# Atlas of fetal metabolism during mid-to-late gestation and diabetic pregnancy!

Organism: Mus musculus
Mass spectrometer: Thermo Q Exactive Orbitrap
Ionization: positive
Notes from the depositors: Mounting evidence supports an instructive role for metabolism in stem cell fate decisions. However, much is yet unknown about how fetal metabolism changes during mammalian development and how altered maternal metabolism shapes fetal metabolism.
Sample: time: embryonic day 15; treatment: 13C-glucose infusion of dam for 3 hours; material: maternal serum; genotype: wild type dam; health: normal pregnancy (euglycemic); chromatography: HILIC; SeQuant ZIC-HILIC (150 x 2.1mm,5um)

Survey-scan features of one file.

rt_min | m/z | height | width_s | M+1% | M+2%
12.07 | 609.385 | 9.7e4 | 16 | 30 | -
12.07 | 207.050 | 9.7e4 | 33 | - | -
12.07 | 130.102 | 9.3e4 | 16 | - | -
12.07 | 483.286 | 6.7e4 | 23 | - | -
12.07 | 435.157 | 6.5e4 | 30 | - | -
12.07 | 130.091 | 6.0e4 | 16 | - | -
12.07 | 112.076 | 5.5e4 | 20 | - | -
12.07 | 463.280 | 5.4e4 | 23 | - | -
12.07 | 130.069 | 5.3e4 | 26 | - | -
12.07 | 130.065 | 3.6e4 | 17 | - | -
12.07 | 391.183 | 3.3e4 | 20 | - | -
12.07 | 169.118 | 3.2e4 | 23 | - | -
12.07 | 130.048 | 3.1e4 | 30 | - | -
12.07 | 158.154 | 3.0e4 | 284 | - | -
12.07 | 331.172 | 2.6e4 | 26 | - | -
12.07 | 188.128 | 2.4e4 | 396 | - | -
12.07 | 143.106 | 2.0e4 | 389 | - | -
12.07 | 653.347 | 1.9e4 | 16 | - | -
12.07 | 111.092 | 1.9e4 | 20 | - | -
12.07 | 329.004 | 1.9e4 | 386 | - | -
12.07 | 353.154 | 1.9e4 | 23 | - | -
12.07 | 385.243 | 1.7e4 | 26 | - | -
12.07 | 277.198 | 1.6e4 | 246 | - | -
12.07 | 279.100 | 1.6e4 | 95 | - | -
12.07 | 106.086 | 1.5e4 | 40 | - | -
12.07 | 192.159 | 1.3e4 | 379 | - | -
12.13 | 337.181 | 3.2e5 | 26 | 17 | -
12.13 | 147.120 | 2.9e5 | 23 | 17 | 57
12.13 | 147.102 | 2.3e5 | 16 | - | -
12.13 | 147.098 | 1.8e5 | 20 | - | -
12.13 | 359.162 | 1.2e5 | 33 | 17 | -
12.13 | 475.167 | 7.7e4 | 26 | 28 | -
12.13 | 74.024 | 6.2e4 | 16 | - | -
12.13 | 413.175 | 5.9e4 | 23 | - | -
12.13 | 631.367 | 5.4e4 | 20 | - | -
12.13 | 293.271 | 4.5e4 | 20 | - | -
12.13 | 397.190 | 3.8e4 | 20 | - | -
12.13 | 317.217 | 3.5e4 | 30 | - | -
12.13 | 102.091 | 3.3e4 | 80 | - | -
12.13 | 293.200 | 3.3e4 | 16 | - | -
12.13 | 493.177 | 3.0e4 | 20 | - | -
12.13 | 101.107 | 2.9e4 | 20 | - | -
12.13 | 555.133 | 2.6e4 | 26 | - | -
12.13 | 273.067 | 2.3e4 | 33 | - | -
12.13 | 154.044 | 2.1e4 | 295 | - | -
12.13 | 415.200 | 2.0e4 | 16 | - | -
12.13 | 595.124 | 1.8e4 | 26 | - | -
12.13 | 434.333 | 1.7e4 | 151 | - | -
12.13 | 525.008 | 1.7e4 | 30 | - | -
12.13 | 139.111 | 1.6e4 | 37 | - | -
12.13 | 474.170 | 1.4e4 | 20 | - | -
12.13 | 189.081 | 1.3e4 | 30 | - | -
12.18 | 147.096 | 1.8e5 | 23 | - | -
12.18 | 174.123 | 1.4e5 | 20 | - | -
12.18 | 340.188 | 4.2e4 | 26 | - | -
12.18 | 447.032 | 3.9e4 | 33 | - | -
12.18 | 131.083 | 3.6e4 | 17 | - | -
12.18 | 527.249 | 3.4e4 | 26 | - | -
12.18 | 84.078 | 2.7e4 | 20 | - | -
12.18 | 169.036 | 2.7e4 | 26 | - | -
12.18 | 515.160 | 2.6e4 | 26 | - | -
12.18 | 213.094 | 2.4e4 | 267 | - | -
12.18 | 128.070 | 2.2e4 | 50 | - | -
12.18 | 335.185 | 2.0e4 | 26 | - | -
12.18 | 151.096 | 1.9e4 | 306 | - | -
12.18 | 170.091 | 1.8e4 | 26 | - | -
12.18 | 416.026 | 1.7e4 | 33 | - | -
12.18 | 519.130 | 1.4e4 | 23 | - | -
12.18 | 553.144 | 1.3e4 | 16 | - | -
12.18 | 573.143 | 1.2e4 | 20 | - | -
12.24 | 147.067 | 1.3e5 | 27 | - | -
12.24 | 148.095 | 4.6e4 | 30 | - | -
12.24 | 413.163 | 3.5e4 | 33 | - | -
12.24 | 169.070 | 2.7e4 | 30 | - | -
12.24 | 347.073 | 2.6e4 | 37 | - | -
12.24 | 169.152 | 2.5e4 | 33 | - | -
12.24 | 351.044 | 1.8e4 | 30 | - | -
12.24 | 291.078 | 1.1e4 | 23 | - | -
12.29 | 147.136 | 1.1e5 | 10 | - | -
12.29 | 173.109 | 4.6e4 | 40 | - | -
12.29 | 369.055 | 4.3e4 | 36 | - | -
12.29 | 212.175 | 4.1e4 | 26 | - | -
12.29 | 207.091 | 3.0e4 | 37 | - | -
12.29 | 402.163 | 2.4e4 | 37 | - | -
12.35 | 212.061 | 4.1e4 | 109 | - | -
12.35 | 469.013 | 2.9e4 | 37 | - | -
12.35 | 363.045 | 2.4e4 | 16 | - | -
12.35 | 285.068 | 1.7e4 | 37 | - | -
12.35 | 385.027 | 1.4e4 | 13 | - | -
12.40 | 231.068 | 3.7e4 | 16 | - | -
12.46 | 175.141 | 1.7e5 | 34 | - | -
12.46 | 179.063 | 2.7e4 | 270 | - | -
12.46 | 168.123 | 1.3e4 | 247 | - | -
12.46 | 325.142 | 1.2e4 | 247 | - | -
12.46 | 193.133 | 1.2e4 | 114 | - | -
12.51 | 70.065 | 6.8e4 | 13 | - | -
12.51 | 175.134 | 5.9e4 | 34 | - | -
12.51 | 365.187 | 3.7e4 | 20 | - | -
12.51 | 156.101 | 1.2e4 | 244 | - | -
12.51 | 432.236 | 1.1e4 | 181 | - | -
